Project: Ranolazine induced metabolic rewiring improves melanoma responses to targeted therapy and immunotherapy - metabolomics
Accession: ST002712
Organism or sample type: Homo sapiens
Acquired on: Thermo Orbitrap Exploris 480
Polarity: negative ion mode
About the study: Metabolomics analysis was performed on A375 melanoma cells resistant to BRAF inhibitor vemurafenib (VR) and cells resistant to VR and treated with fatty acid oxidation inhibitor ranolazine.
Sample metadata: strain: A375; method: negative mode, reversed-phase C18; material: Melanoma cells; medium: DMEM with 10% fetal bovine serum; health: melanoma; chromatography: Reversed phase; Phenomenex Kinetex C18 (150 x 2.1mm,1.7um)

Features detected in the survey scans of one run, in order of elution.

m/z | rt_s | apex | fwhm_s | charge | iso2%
436.182 | 113 | 5.3e4 | 3 | - | -
146.025 | 113 | 1.9e5 | 4 | - | -
102.957 | 113 | 1.5e5 | 8 | - | -
248.961 | 113 | 1.1e5 | 6 | - | -
339.003 | 113 | 1.0e5 | 6 | - | -
137.061 | 113 | 6.5e4 | 4 | - | -
116.035 | 113 | 6.0e4 | 2 | - | -
143.991 | 113 | 5.3e4 | 2 | - | -
89.024 | 114 | 5.8e5 | 10 | - | -
241.145 | 114 | 3.8e5 | 6 | - | -
302.073 | 114 | 3.0e5 | 6 | - | -
295.119 | 114 | 2.5e5 | 3 | - | -
321.156 | 114 | 1.8e5 | 2 | - | -
267.124 | 114 | 1.7e5 | 5 | - | -
135.045 | 114 | 1.5e5 | 5 | - | -
421.208 | 114 | 8.7e4 | 2 | - | -
119.947 | 114 | 8.7e4 | 8 | - | -
142.975 | 114 | 5.7e4 | 2 | - | -
372.174 | 114 | 5.3e4 | 2 | - | -
129.092 | 114 | 4.2e5 | 9 | 1 | -
253.108 | 114 | 3.0e5 | 3 | - | -
182.989 | 114 | 2.0e5 | 5 | - | -
304.213 | 114 | 1.4e5 | 2 | - | -
225.077 | 114 | 1.2e5 | 6 | - | -
199.170 | 114 | 1.1e5 | 13 | - | -
307.140 | 114 | 9.4e4 | 3 | - | -
286.202 | 114 | 9.2e4 | 2 | - | -
353.161 | 114 | 7.7e4 | 8 | - | -
209.118 | 114 | 7.3e4 | 8 | - | -
290.197 | 114 | 7.3e4 | 1 | - | -
80.917 | 114 | 6.1e4 | 4 | - | -
267.160 | 114 | 5.6e4 | 2 | - | -
313.129 | 114 | 5.4e5 | 3 | 1 | -
299.113 | 114 | 3.4e5 | 3 | 1 | -
143.108 | 114 | 3.2e5 | 18 | - | -
345.050 | 114 | 3.0e5 | 9 | - | -
387.166 | 114 | 2.5e5 | 6 | - | -
462.963 | 114 | 1.3e5 | 1 | - | -
197.118 | 114 | 9.9e4 | 7 | - | -
369.155 | 114 | 9.9e4 | 10 | - | -
195.066 | 114 | 9.6e4 | 4 | - | -
295.137 | 114 | 8.5e4 | 2 | - | -
238.102 | 114 | 8.1e4 | 9 | - | -
314.169 | 114 | 7.2e4 | 1 | - | -
415.161 | 114 | 6.8e4 | 1 | - | -
265.108 | 114 | 6.5e4 | 3 | - | -
467.206 | 114 | 6.4e4 | 5 | - | -
179.056 | 114 | 5.6e4 | 7 | - | -
171.958 | 114 | 5.2e4 | 3 | - | -
283.119 | 114 | 7.0e5 | 3 | - | -
357.155 | 114 | 2.6e5 | 7 | 1 | -
327.145 | 114 | 2.5e5 | 6 | 1 | -
361.150 | 114 | 2.4e5 | 6 | - | -
297.134 | 114 | 2.2e5 | 5 | - | -
431.192 | 114 | 2.0e5 | 5 | 1 | -
341.179 | 114 | 1.4e5 | 3 | - | -
283.137 | 114 | 1.1e5 | 2 | - | -
389.237 | 114 | 1.0e5 | 7 | - | -
235.098 | 114 | 8.3e4 | 2 | - | -
349.142 | 114 | 7.0e4 | 2 | - | -
241.181 | 114 | 6.8e4 | 6 | - | -
435.224 | 114 | 6.5e4 | 5 | - | -
151.076 | 114 | 6.5e4 | 4 | - | -
281.103 | 114 | 6.2e4 | 4 | - | -
353.180 | 114 | 6.0e4 | 1 | - | -
165.041 | 115 | 3.0e5 | 2 | - | -
156.991 | 115 | 1.3e5 | 9 | - | -
403.234 | 115 | 1.0e5 | 6 | - | -
213.056 | 115 | 9.6e4 | 3 | - | -
225.062 | 115 | 9.2e4 | 2 | - | -
351.122 | 115 | 6.7e4 | 1 | - | -
146.966 | 115 | 5.0e5 | 11 | - | -
534.984 | 115 | 4.7e5 | 1 | - | -
506.989 | 115 | 2.4e5 | 1 | - | -
99.045 | 115 | 2.2e5 | 11 | - | -
371.207 | 115 | 2.0e5 | 3 | 1 | -
442.993 | 115 | 1.2e5 | 1 | - | -
355.176 | 115 | 1.2e5 | 9 | - | -
285.207 | 115 | 1.2e5 | 2 | - | -
366.220 | 115 | 1.1e5 | 5 | - | -
311.150 | 115 | 9.9e4 | 8 | - | -
238.098 | 115 | 9.5e4 | 9 | - | -
573.292 | 115 | 9.2e4 | 3 | - | -
167.071 | 115 | 8.1e4 | 10 | - | -
375.239 | 115 | 6.9e4 | 3 | - | -
251.113 | 115 | 6.1e4 | 2 | - | -
169.123 | 115 | 5.4e4 | 5 | - | -
359.066 | 115 | 5.1e5 | 8 | 1 | 12
161.100 | 115 | 4.6e5 | 9 | - | -
253.093 | 115 | 2.1e5 | 6 | - | -
256.236 | 115 | 1.8e5 | 18 | - | -
277.184 | 115 | 1.7e5 | 2 | - | -
341.161 | 115 | 1.6e5 | 7 | - | -
310.164 | 115 | 1.3e5 | 1 | - | -
313.115 | 115 | 1.3e5 | 8 | - | -
345.192 | 115 | 1.3e5 | 7 | - | -
225.150 | 115 | 1.2e5 | 1 | - | -
324.179 | 115 | 9.6e4 | 1 | - | -
379.197 | 115 | 7.9e4 | 6 | - | -
457.208 | 115 | 7.6e4 | 6 | - | -
355.195 | 115 | 7.3e4 | 4 | - | -
97.030 | 115 | 7.3e4 | 8 | - | -
391.161 | 115 | 7.2e4 | 9 | - | -
193.087 | 115 | 7.1e4 | 8 | - | -
183.066 | 115 | 6.8e4 | 3 | - | -
365.182 | 115 | 6.4e4 | 3 | - | -
209.082 | 115 | 5.6e4 | 2 | - | -
288.953 | 115 | 5.0e4 | 2 | - | -
373.150 | 115 | 2.9e5 | 4 | 1 | -
309.153 | 115 | 1.7e5 | 2 | - | -
445.208 | 115 | 1.6e5 | 8 | - | -
284.122 | 115 | 1.4e5 | 3 | - | -
177.092 | 115 | 1.2e5 | 3 | - | -
641.091 | 115 | 1.1e5 | 12 | - | -
595.289 | 115 | 7.3e4 | 2 | - | -
434.203 | 115 | 7.2e4 | 3 | - | -
477.234 | 115 | 6.8e4 | 2 | - | -
433.244 | 115 | 6.6e4 | 5 | - | -
347.171 | 116 | 2.1e5 | 9 | - | -
73.030 | 116 | 2.0e5 | 47 | - | -
307.159 | 116 | 1.1e5 | 2 | - | -
205.107 | 116 | 6.5e4 | 8 | - | -
222.121 | 116 | 5.9e5 | 10 | 1 | -
283.104 | 116 | 5.1e5 | 11 | - | -
373.187 | 116 | 4.1e5 | 8 | 1 | -
417.213 | 116 | 3.6e5 | 5 | 1 | -
333.135 | 116 | 3.3e5 | 1 | - | -
144.046 | 116 | 2.9e5 | 3 | - | -
365.140 | 116 | 2.2e5 | 1 | - | -
201.150 | 116 | 2.2e5 | 2 | - | -
347.151 | 116 | 1.7e5 | 1 | - | -
295.086 | 116 | 1.4e5 | 8 | - | -
645.305 | 116 | 1.2e5 | 1 | - | -
443.229 | 116 | 1.0e5 | 6 | - | -
168.003 | 116 | 7.9e4 | 7 | - | -
429.249 | 116 | 6.5e4 | 3 | - | -
641.370 | 116 | 5.5e4 | 1 | - | -
239.092 | 116 | 3.3e5 | 3 | - | -
403.197 | 116 | 3.3e5 | 5 | 1 | -
479.302 | 116 | 1.8e5 | 1 | - | -
263.129 | 116 | 1.0e5 | 2 | - | -
475.255 | 116 | 8.7e4 | 6 | - | -
208.105 | 116 | 8.3e4 | 8 | - | -
461.203 | 116 | 8.2e4 | 11 | - | -
357.192 | 117 | 2.9e5 | 4 | 1 | -
321.174 | 117 | 2.4e5 | 2 | - | -
621.305 | 117 | 2.4e5 | 2 | 1 | -
317.197 | 117 | 2.0e5 | 2 | - | -
361.187 | 117 | 1.8e5 | 8 | - | -
155.002 | 117 | 1.4e5 | 20 | - | -
339.145 | 117 | 1.1e5 | 6 | - | -
275.169 | 117 | 8.8e4 | 2 | - | -
461.239 | 117 | 8.1e4 | 12 | - | -
555.273 | 117 | 3.5e5 | 2 | - | -
571.289 | 117 | 3.2e5 | 2 | - | -
249.150 | 117 | 1.7e5 | 2 | - | -
489.234 | 117 | 6.6e4 | 6 | - | -
427.198 | 117 | 6.4e4 | 6 | - | -
347.135 | 117 | 5.5e4 | 2 | - | -
420.187 | 117 | 5.3e4 | 2 | - | -
223.118 | 117 | 3.7e5 | 9 | - | -
138.020 | 117 | 2.5e5 | 3 | - | -
587.308 | 117 | 2.3e5 | 1 | - | -
305.033 | 117 | 1.6e5 | 6 | - | -
211.098 | 117 | 1.3e5 | 11 | - | -
459.224 | 117 | 1.1e5 | 9 | - | -
359.208 | 117 | 1.1e5 | 7 | - | -
496.268 | 117 | 8.9e4 | 2 | - | -
369.127 | 117 | 8.1e4 | 1 | - | -
151.040 | 117 | 8.1e4 | 8 | - | -
379.156 | 117 | 5.1e5 | 2 | 1 | -
522.284 | 117 | 3.7e5 | 2 | 1 | -
390.295 | 117 | 1.8e5 | 6 | - | -
323.169 | 117 | 1.6e5 | 2 | - | -
325.166 | 117 | 1.5e5 | 3 | - | -
211.127 | 117 | 1.2e5 | 7 | - | -
447.143 | 117 | 1.1e5 | 2 | - | -
396.146 | 117 | 1.1e5 | 2 | - | -
447.224 | 117 | 8.6e4 | 11 | - | -
183.013 | 117 | 7.9e4 | 2 | - | -
273.171 | 117 | 7.1e4 | 2 | - | -
129.019 | 117 | 6.9e4 | 5 | - | -
343.071 | 117 | 5.8e4 | 5 | - | -
243.160 | 118 | 6.6e5 | 2 | - | -
491.192 | 118 | 4.7e5 | 2 | 1 | -
253.145 | 118 | 3.9e5 | 1 | - | -
597.305 | 118 | 3.0e5 | 2 | 1 | -
477.177 | 118 | 2.4e5 | 2 | - | -
291.200 | 118 | 1.5e5 | 3 | - | -
211.134 | 118 | 1.2e5 | 5 | - | -
419.229 | 118 | 1.0e5 | 7 | - | -
647.320 | 118 | 8.8e4 | 1 | - | -
399.166 | 118 | 8.3e4 | 9 | - | -
475.218 | 118 | 7.4e4 | 10 | - | -
163.076 | 118 | 6.8e4 | 2 | - | -
301.202 | 118 | 6.1e4 | 3 | - | -
304.036 | 118 | 4.9e4 | 3 | - | -
347.207 | 118 | 1.3e5 | 3 | - | -
346.159 | 118 | 7.3e4 | 2 | - | -
503.250 | 118 | 6.1e4 | 7 | - | -
